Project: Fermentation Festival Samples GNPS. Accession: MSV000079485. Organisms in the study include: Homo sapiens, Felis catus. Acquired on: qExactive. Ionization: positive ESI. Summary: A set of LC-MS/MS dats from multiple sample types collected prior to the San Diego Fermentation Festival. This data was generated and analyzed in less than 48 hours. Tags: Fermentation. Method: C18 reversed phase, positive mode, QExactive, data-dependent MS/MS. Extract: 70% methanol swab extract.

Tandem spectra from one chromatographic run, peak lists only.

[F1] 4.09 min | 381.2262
m/z          intensidade
107.086      17
109.101      16
111.080      15
119.086      12
121.101      10
123.080      17
125.060      10
125.096      25
127.112      14
131.085      11
133.101      15
135.080      13
135.117      12
147.117      14
149.096      10
151.112      10
153.091      14
155.107      10
159.117      9
163.073      18
191.106      23
193.122      14
209.117      14
233.078      15
289.179      27
345.206      11
363.214      10
381.226      100

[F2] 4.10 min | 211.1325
m/z          intensidade
101.060      19
105.034      43
105.070      45
107.086      40
109.065      29
109.102      30
111.080      26
113.060      60
119.086      51
121.101      21
125.096      29
131.085      24
133.101      83
135.081      21
135.117      30
137.096      16
147.117      51
149.060      71
149.096      17
151.112      22
153.091      35
157.101      38
165.127      23
175.112      60
175.148      31
193.122      100
193.158      21
211.133      47

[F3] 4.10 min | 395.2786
m/z          intensidade
105.070      16
107.086      40
109.065      16
109.101      21
119.085      19
121.101      23
123.080      24
125.096      100
127.075      15
127.112      66
133.101      27
135.080      17
145.101      15
147.117      21
149.096      24
151.112      21
155.106      59
163.112      19
165.127      32
173.132      33
189.127      36
191.143      32
193.158      21
207.138      17
209.153      51
221.153      27
277.215      20
359.258      22

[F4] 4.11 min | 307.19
m/z          intensidade
105.070      14
107.086      22
109.065      20
109.101      11
119.085      18
121.065      16
121.101      11
123.080      24
125.096      18
135.080      23
137.096      26
145.101      14
149.096      13
151.075      12
151.111      11
161.096      13
163.075      12
163.111      19
165.091      15
173.096      12
179.106      19
191.106      18
193.122      11
205.122      11
261.185      19
271.168      22
289.179      61
307.188      100

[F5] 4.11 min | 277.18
m/z          intensidade
105.070      4
107.086      10
109.101      5
117.070      4
119.085      5
121.101      12
123.117      2
131.085      2
133.101      5
135.117      13
137.060      10
137.096      2
145.065      16
145.101      3
147.117      5
149.096      2
149.132      10
161.132      4
162.067      3
163.112      2
163.148      3
171.116      2
177.091      42
185.132      2
241.194      2
259.170      3
259.205      4
277.177      100

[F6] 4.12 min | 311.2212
m/z          intensidade
107.086      33
109.101      55
111.081      15
119.086      27
121.101      24
125.096      34
127.112      14
131.086      18
133.101      37
135.117      16
137.096      25
139.112      51
141.091      26
147.117      16
149.096      32
151.112      42
155.106      40
159.117      25
161.096      22
163.112      35
177.127      40
179.106      41
195.138      16
229.195      17
247.205      15
257.189      21
275.200      83
293.210      100

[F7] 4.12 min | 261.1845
m/z          intensidade
103.055      3
117.070      3
131.049      17
131.085      2
133.065      2
137.060      42
145.064      14
145.101      2
149.023      7
151.075      3
159.081      6
163.075      100
173.096      4
177.091      59
187.112      2
191.106      8
229.158      5
261.184      34

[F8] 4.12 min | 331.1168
m/z          intensidade
105.034      13
121.028      34
149.060      82
165.054      100

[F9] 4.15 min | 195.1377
m/z          intensidade
101.060      13
105.070      12
107.049      6
107.086      48
109.065      11
109.101      9
111.081      11
117.070      22
119.085      8
121.065      12
121.101      39
123.117      7
125.060      6
131.085      27
133.101      47
135.080      22
135.117      64
137.096      6
137.132      6
149.096      10
149.132      43
151.112      14
159.117      50
177.091      16
177.127      37
177.163      24
184.092      6
195.138      100

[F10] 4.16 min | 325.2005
m/z          intensidade
107.086      63
109.065      42
109.101      72
111.081      33
119.086      54
121.101      50
123.081      51
125.096      51
133.101      43
135.080      43
137.096      43
139.075      35
145.101      39
149.096      39
151.112      36
153.091      38
155.106      53
163.112      50
165.127      33
167.107      32
191.106      47
209.117      37
211.095      34
261.184      58
271.168      38
289.179      100
307.190      84
325.199      89

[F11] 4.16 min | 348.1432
m/z          intensidade
105.034      7
109.101      7
121.028      18
149.060      77
155.106      8
165.054      100
173.117      12

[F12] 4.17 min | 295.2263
m/z          intensidade
105.070      16
107.086      45
109.101      36
111.081      14
119.086      22
121.101      52
123.081      16
125.060      26
125.096      39
127.112      23
133.101      25
135.117      40
137.096      23
147.117      27
149.132      22
151.112      25
155.106      14
159.116      16
161.132      18
163.112      22
165.127      17
177.163      25
181.122      21
191.106      20
209.117      100
259.205      16
277.216      77
295.226      14

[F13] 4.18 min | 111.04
m/z          intensidade
111.044      58
111.081      100

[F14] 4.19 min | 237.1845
m/z          intensidade
105.070      11
107.086      18
109.065      20
109.101      12
119.086      7
121.101      9
123.080      5
123.117      13
125.096      11
127.075      5
127.112      71
131.085      3
133.101      39
139.112      6
143.106      10
145.101      21
147.117      6
151.112      100
155.106      23
159.117      6
161.132      3
177.127      3
191.180      2
201.164      6
219.174      4
237.184      5

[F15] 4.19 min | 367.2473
m/z          intensidade
105.070      20
107.049      24
107.086      37
109.101      19
117.070      12
119.086      23
121.101      17
125.096      25
131.085      13
133.101      27
135.080      12
137.096      20
145.101      16
147.117      24
149.096      43
151.112      15
159.116      16
161.096      14
161.132      10
163.111      25
173.132      16
175.112      17
177.127      27
191.143      18
229.195      11
247.205      10
257.190      16
275.200      100

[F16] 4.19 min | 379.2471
m/z          intensidade
105.070      11
107.086      23
109.065      14
109.101      19
119.086      14
121.101      25
123.080      16
125.060      14
125.096      26
127.112      16
133.101      16
135.080      13
135.117      12
145.101      12
147.117      15
149.096      14
149.133      17
153.091      11
155.106      11
163.111      15
165.127      9
167.106      12
173.132      9
183.138      21
191.106      13
209.117      100
361.198      10
379.246      48

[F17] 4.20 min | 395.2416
m/z          intensidade
105.070      19
107.086      37
109.065      14
109.101      21
119.085      17
121.101      17
123.080      22
125.096      92
127.112      37
131.086      14
133.101      28
135.081      17
137.096      14
147.117      22
149.096      24
151.112      21
155.106      29
159.117      14
163.111      14
165.127      24
173.132      16
189.127      21
191.143      20
207.137      20
209.118      18
209.152      18
221.154      14
395.241      100

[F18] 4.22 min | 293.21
m/z          intensidade
105.070      12
107.086      22
109.065      7
109.101      15
111.081      16
119.086      17
121.101      15
123.042      17
123.081      12
125.096      16
127.112      9
131.085      11
133.101      17
135.080      7
135.117      12
137.096      11
145.101      15
147.117      19
149.096      38
151.112      29
159.117      12
163.112      18
165.127      7
177.127      14
247.206      7
257.189      15
275.200      100
293.210      52

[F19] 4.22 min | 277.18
m/z          intensidade
105.070      5
107.086      13
109.101      7
117.070      6
119.086      5
121.101      14
123.117      5
125.096      6
131.049      5
133.101      8
135.117      16
137.060      26
137.096      6
145.065      41
145.101      4
147.117      8
149.132      14
151.112      4
159.117      5
161.132      5
162.067      9
163.075      5
163.112      4
177.091      100
177.125      5
241.195      4
259.205      8
277.178      23

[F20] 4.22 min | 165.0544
m/z          intensidade
111.044      2
116.966      1
118.963      2
119.086      1
121.028      48
123.080      1
137.096      1
139.982      1
141.978      15
165.054      100

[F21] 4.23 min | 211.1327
m/z          intensidade
101.060      23
105.034      57
105.070      34
107.086      41
109.065      25
109.101      30
111.081      21
113.060      48
119.086      40
121.101      14
123.080      16
125.096      49
133.101      87
135.080      19
135.117      35
137.096      18
147.117      44
149.060      100
151.112      22
153.091      40
153.127      15
157.101      35
165.127      26
175.111      53
175.148      41
193.086      42
193.122      70
211.132      33

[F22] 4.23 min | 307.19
m/z          intensidade
105.070      9
107.049      8
107.086      22
109.065      10
109.101      18
119.085      10
123.080      17
125.096      17
133.101      9
135.080      20
137.096      13
145.101      10
149.096      11
153.091      10
163.075      46
163.111      17
165.091      10
171.102      11
173.095      11
175.112      11
179.107      13
191.106      26
205.122      100
243.174      17
261.184      20
271.169      20
289.179      98
307.187      64

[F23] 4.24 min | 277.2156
m/z          intensidade
105.070      14
107.086      32
109.101      19
117.070      9
119.086      16
121.101      35
123.117      9
125.096      13
131.049      9
133.101      18
135.117      49
137.060      28
137.096      13
145.065      38
147.117      18
149.132      31
151.111      9
159.117      10
161.132      13
163.111      11
171.117      10
175.148      9
177.091      88
177.126      9
235.169      11
241.195      10
259.205      13
277.215      100

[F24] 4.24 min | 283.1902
m/z          intensidade
105.070      13
107.049      29
107.086      95
109.101      31
111.081      16
113.096      11
119.086      11
121.101      29
123.081      17
125.096      100
133.101      10
135.080      6
135.117      14
137.096      11
139.075      18
139.112      33
141.091      6
143.107      27
145.101      11
149.096      12
149.132      6
153.127      10
163.112      17
167.106      12
181.122      10
201.164      10
247.169      13
265.180      23

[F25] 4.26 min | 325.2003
m/z          intensidade
107.086      38
109.101      30
119.086      27
121.101      22
123.081      40
125.096      54
131.085      22
133.101      20
135.080      26
137.096      100
145.101      19
149.096      34
151.112      21
153.090      33
155.107      21
163.111      37
165.091      24
191.107      31
193.121      24
205.122      46
209.116      42
211.094      21
243.174      26
261.184      42
271.169      29
289.179      99
307.190      45
325.197      30

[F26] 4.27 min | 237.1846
m/z          intensidade
105.070      16
107.086      21
109.065      22
109.101      17
117.070      3
119.086      8
121.101      11
123.081      8
123.117      15
125.096      14
127.112      70
131.086      4
133.101      43
135.117      4
139.112      6
143.106      14
145.101      25
147.116      7
149.096      4
151.112      100
155.107      22
159.117      8
173.132      4
179.106      7
201.163      9
219.138      4
219.174      6
237.185      8

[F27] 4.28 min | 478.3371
m/z          intensidade
102.055      7
104.071      4
107.086      3
109.101      5
125.096      3
127.039      3
149.060      3
188.092      3
206.102      9
224.112      10
262.252      4
280.263      30
298.273      35
316.284      100
322.274      3
340.283      4
358.295      6
442.315      3
460.326      3
478.333      5

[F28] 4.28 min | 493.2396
m/z          intensidade
107.085      1
109.065      1
121.101      1
123.080      1
125.096      2
163.111      1
189.111      2
211.093      2
227.126      2
245.138      3
249.109      44
267.120      3
305.135      19
305.168      1
319.184      1
493.236      100

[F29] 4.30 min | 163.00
m/z          intensidade
105.034      12
116.966      27
139.982      100

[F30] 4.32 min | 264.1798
m/z          intensidade
117.018      15
135.029      23
145.086      100
155.070      7
173.081      40
191.091      19
247.154      5

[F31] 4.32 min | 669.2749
m/z          intensidade
105.070      2
129.070      3
131.085      3
141.069      2
143.086      2
145.101      2
155.085      2
161.095      2
167.085      2
169.101      19
173.096      2
185.132      6
189.111      2
209.132      7
227.143      33
245.154      3
287.164      7
309.145      9
369.167      16
429.187      35
481.204      2
489.209      70
549.230      100
609.250      80

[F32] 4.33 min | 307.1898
m/z          intensidade
105.070      11
107.086      15
109.065      7
109.101      11
111.080      12
119.086      8
121.065      7
123.080      16
125.096      12
135.080      16
145.101      7
151.075      9
153.091      10
157.086      8
159.080      14
163.075      16
163.111      10
165.091      12
177.091      10
179.106      10
191.106      100
205.122      20
207.101      23
243.174      18
261.184      33
271.169      22
289.179      76
307.188      41

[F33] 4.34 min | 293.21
m/z          intensidade
105.070      23
107.086      45
109.065      16
109.101      26
119.086      32
121.101      25
123.080      27
125.096      34
131.085      25
133.101      32
135.080      20
135.117      22
137.096      38
145.101      32
147.117      26
149.096      57
151.112      79
159.117      30
163.111      49
165.127      21
173.132      19
177.127      40
187.111      17
191.143      24
223.133      40
257.189      24
275.200      100
293.210      94

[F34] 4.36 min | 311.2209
m/z          intensidade
107.086      53
109.101      61
111.081      26
119.085      28
121.101      41
123.080      26
125.096      67
127.112      98
131.085      23
133.101      30
135.117      28
137.096      20
139.111      29
145.101      19
147.117      30
149.096      29
149.133      20
155.106      65
163.111      46
165.127      46
177.127      21
195.138      22
209.117      67
237.112      41
257.189      20
275.200      97
293.210      100
311.218      39

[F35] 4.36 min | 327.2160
m/z          intensidade
107.086      28
109.101      40
111.081      48
119.086      34
121.101      30
123.081      18
125.096      27
133.101      21
135.116      20
137.096      44
147.080      16
147.117      26
151.112      17
153.091      24
155.106      20
163.112      16
165.091      23
175.112      17
179.106      20
181.122      17
193.122      37
217.194      16
227.179      21
245.189      45
263.200      55
273.184      58
291.195      100
309.205      18

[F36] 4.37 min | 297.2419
m/z          intensidade
107.086      56
109.101      100
111.080      24
119.086      31
121.101      76
123.080      28
123.117      53
125.096      29
131.085      28
133.101      35
135.117      56
137.132      27
139.112      32
145.101      26
147.116      29
149.132      31
151.112      30
155.106      33
159.117      28
161.132      31
163.111      35
173.132      29
237.089      31
243.210      28
261.184      59
261.221      32
279.195      58
279.231      62

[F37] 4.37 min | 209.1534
m/z          intensidade
105.070      23
107.086      38
109.065      16
109.102      23
111.081      12
119.085      18
121.065      20
121.101      30
123.081      49
125.060      16
125.096      12
131.085      29
133.101      53
135.080      14
135.117      20
145.101      23
149.060      15
149.096      26
149.132      27
151.112      40
153.091      18
153.127      10
163.111      21
163.148      13
173.132      33
191.106      16
191.143      81
209.153      100

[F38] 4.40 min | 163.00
m/z          intensidade
105.034      16
116.966      26
139.982      100

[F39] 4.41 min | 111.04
m/z          intensidade
111.044      53
111.081      100

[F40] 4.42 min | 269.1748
m/z          intensidade
107.086      98
109.101      74
111.080      29
117.070      27
119.085      21
121.065      20
121.101      78
123.080      25
123.117      29
125.096      62
127.112      35
131.085      37
133.101      57
135.081      30
135.117      61
139.076      21
149.096      29
149.132      100
153.090      28
159.117      82
165.127      22
177.127      32
195.138      20
215.179      21
233.190      35
251.165      21
251.200      24
269.174      59

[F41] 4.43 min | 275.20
m/z          intensidade
105.070      21
107.049      19
107.086      17
109.101      13
117.070      6
119.086      21
121.101      9
123.044      6
131.085      9
133.101      20
137.095      5
145.101      11
147.117      21
149.060      8
149.096      23
159.117      12
161.132      11
163.075      6
163.111      8
173.132      9
175.111      6
177.091      10
187.112      5
191.106      7
211.205      6
229.194      7
257.189      14
275.200      100

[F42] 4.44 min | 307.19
m/z          intensidade
105.070      11
107.086      16
109.101      14
119.086      15
121.101      12
123.081      16
125.096      15
131.085      10
133.101      15
135.021      10
135.080      13
137.096      11
145.101      12
147.117      11
149.096      11
151.112      13
153.091      11
163.075      26
163.111      12
165.091      11
177.091      11
191.106      19
243.173      15
245.069      21
261.185      21
271.169      21
289.179      61
307.188      100

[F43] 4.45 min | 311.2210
m/z          intensidade
107.086      34
109.101      70
111.081      20
119.086      31
121.101      38
123.080      19
125.096      40
127.112      29
133.101      36
135.117      21
137.096      36
139.112      52
147.117      21
149.096      20
151.112      32
155.106      49
159.116      25
161.095      17
163.111      28
165.127      19
167.106      17
173.132      17
177.127      28
247.205      20
257.190      19
275.200      100
293.210      92
311.220      19

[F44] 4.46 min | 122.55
m/z          intensidade
100.025      39
105.034      16
116.966      100

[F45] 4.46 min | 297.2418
m/z          intensidade
107.086      63
109.101      87
111.081      33
119.085      19
121.101      100
123.117      38
125.096      19
127.112      54
131.086      16
133.101      17
135.117      85
137.096      15
137.132      20
145.101      16
147.117      17
149.132      75
151.148      19
157.086      14
159.116      18
161.133      18
163.111      29
163.148      16
167.143      15
173.132      20
233.226      43
243.210      36
261.221      55
279.231      42

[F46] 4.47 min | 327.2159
m/z          intensidade
105.070      22
107.086      42
109.065      18
109.101      43
111.081      20
119.085      23
121.101      54
123.081      24
125.096      68
133.101      24
135.080      19
137.096      27
139.112      76
147.080      17
147.117      27
149.096      20
151.111      17
153.090      17
163.111      19
179.107      30
189.111      20
193.122      71
245.189      33
263.199      51
273.185      37
291.195      100
309.207      23
327.213      21

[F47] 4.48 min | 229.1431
m/z          intensidade
109.101      100
111.081      3
113.060      5
119.086      9
137.096      6
155.106      14
165.164      3
173.117      21
229.143      34

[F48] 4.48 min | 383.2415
m/z          intensidade
107.049      19
107.086      34
109.101      79
119.086      22
121.101      18
123.081      21
125.096      27
133.101      25
135.117      19
137.096      67
145.101      27
147.117      19
149.096      19
151.112      26
155.106      26
163.111      52
165.091      46
171.116      20
173.118      21
175.111      23
179.106      39
189.127      33
193.122      33
207.137      91
245.190      58
273.184      38
291.194      100
365.232      19

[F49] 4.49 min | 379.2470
m/z          intensidade
107.086      41
109.065      20
109.101      27
121.101      25
123.081      11
125.096      34
127.076      17
127.112      29
133.101      29
135.080      20
145.101      20
147.117      33
149.096      20
151.112      22
153.091      11
155.106      23
159.116      10
165.127      18
167.106      10
173.132      23
175.112      20
209.116      41
259.169      24
269.049      33
319.226      22
343.226      21
361.237      19
379.247      100

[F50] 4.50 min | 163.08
m/z          intensidade
105.034      21
116.966      26
139.982      100

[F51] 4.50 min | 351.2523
m/z          intensidade
105.070      73
107.086      72
109.101      64
111.081      36
119.086      81
121.101      57
123.117      28
125.096      35
131.085      28
133.101      87
135.117      64
137.096      30
147.117      100
149.132      51
151.112      47
159.117      31
161.132      95
163.112      30
165.127      28
171.116      26
175.148      52
179.143      34
185.132      26
231.210      35
241.194      43
259.205      91
277.216      76
351.252      64
